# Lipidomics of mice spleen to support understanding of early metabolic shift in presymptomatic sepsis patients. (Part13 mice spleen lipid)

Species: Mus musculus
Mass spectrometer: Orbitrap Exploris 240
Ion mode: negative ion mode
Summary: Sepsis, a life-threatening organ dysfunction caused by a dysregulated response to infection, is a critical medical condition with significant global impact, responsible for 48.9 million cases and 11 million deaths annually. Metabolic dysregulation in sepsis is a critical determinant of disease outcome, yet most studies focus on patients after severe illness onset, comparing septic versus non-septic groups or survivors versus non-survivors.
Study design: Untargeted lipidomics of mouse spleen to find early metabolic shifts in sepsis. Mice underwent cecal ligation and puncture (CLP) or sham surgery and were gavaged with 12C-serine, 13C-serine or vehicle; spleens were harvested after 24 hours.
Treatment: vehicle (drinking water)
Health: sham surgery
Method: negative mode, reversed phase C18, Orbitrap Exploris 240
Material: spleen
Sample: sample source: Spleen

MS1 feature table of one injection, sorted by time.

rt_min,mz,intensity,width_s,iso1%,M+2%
10.47,933.108,1.6e5,8,-,-
10.47,970.439,1.4e5,12,-,-
10.47,507.121,1.4e5,7,-,-
10.47,1071.215,1.3e5,12,-,-
10.47,1160.149,1.1e5,19,-,-
10.48,824.497,4.2e5,12,-,-
10.48,864.506,3.7e5,12,54,-
10.48,1055.246,3.2e5,11,-,-
10.48,789.144,1.9e5,7,-,-
10.48,1162.429,1.6e5,13,66,-
10.48,1149.198,1.5e5,12,-,-
10.48,316.076,1.3e5,12,-,-
10.48,1079.172,1.1e5,12,-,-
10.48,1115.062,1.0e5,4,-,-
10.49,1120.136,6.6e5,15,51,-
10.49,461.116,3.9e5,7,-,-
10.49,850.500,3.0e5,10,-,-
10.49,728.108,2.1e5,8,-,-
10.49,1151.127,2.0e5,15,-,-
10.49,826.496,1.7e5,10,-,-
10.49,1132.121,1.6e5,14,73,-
10.49,790.145,1.6e5,7,77,-
10.49,1141.151,1.6e5,7,-,-
10.49,1061.230,1.5e5,12,-,-
10.49,201.071,1.4e5,11,-,-
10.49,876.145,1.4e5,5,-,-
10.49,724.527,1.2e5,5,-,-
10.49,955.461,1.2e5,6,-,-
10.49,944.184,1.2e5,8,-,-
10.49,1149.126,1.1e5,9,-,-
10.49,1164.200,1.1e5,8,-,-
10.49,1142.225,1.0e5,8,-,-
10.50,1153.130,2.6e5,13,95,-
10.50,1027.144,2.1e5,4,-,-
10.50,970.500,1.7e5,12,86,-
10.50,966.490,1.7e5,13,-,-
10.50,1073.142,1.7e5,5,-,-
10.50,1027.442,1.5e5,11,-,-
10.50,1086.250,1.3e5,12,108,-
10.50,971.442,1.0e5,8,-,-
